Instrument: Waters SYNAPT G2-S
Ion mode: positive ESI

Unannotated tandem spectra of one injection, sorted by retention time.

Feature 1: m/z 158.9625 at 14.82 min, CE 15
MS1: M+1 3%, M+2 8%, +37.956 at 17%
117.070	100

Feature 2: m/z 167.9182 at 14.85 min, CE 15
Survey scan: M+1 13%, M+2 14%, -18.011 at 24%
112.959	70
130.965	38
143.781	100

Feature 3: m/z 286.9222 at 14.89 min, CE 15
111.890	5
114.091	4
126.910	6
129.903	5
134.895	10
148.924	5
169.908	5
170.908	5
172.863	11
174.876	11
187.869	4
189.830	4
192.870	5
193.874	7
208.941	7
209.874	100
210.252	5
210.873	11
212.869	4
222.908	5
227.879	22
227.884	21
228.892	5
245.891	6
250.900	6
251.910	8
266.991	9
272.905	5

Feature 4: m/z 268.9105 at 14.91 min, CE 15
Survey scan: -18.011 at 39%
105.923	21
134.896	65
141.831	36
152.199	44
153.078	25
156.887	57
160.934	38
163.162	38
166.922	39
166.936	75
167.087	19
168.930	42
174.031	46
182.956	46
192.868	100
194.806	29
195.908	36
195.917	49
202.148	57
210.873	35
210.885	26
210.937	24
212.853	23
212.928	38
213.968	36
226.923	25
246.001	40
252.217	31

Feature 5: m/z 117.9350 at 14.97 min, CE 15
100.224	95
107.578	82
113.398	86
116.078	100

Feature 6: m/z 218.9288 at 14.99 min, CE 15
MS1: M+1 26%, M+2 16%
114.960	100
118.922	18
130.896	22
131.920	21
132.176	19
136.931	36
143.072	66
148.914	33
150.913	36
150.916	12
151.925	54
178.910	21
205.050	33
216.082	18

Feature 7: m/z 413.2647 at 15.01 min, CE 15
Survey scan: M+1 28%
205.868	99
249.248	43
249.840	47
253.144	20
262.804	22
267.844	20
268.232	22
282.811	36
293.831	30
295.800	24
300.962	49
302.142	28
302.812	27
310.821	28
313.819	24
315.208	31
315.811	30
316.854	96
327.809	22
330.797	19
338.757	19
339.831	32
356.764	26
366.016	43
371.784	27
413.264	100
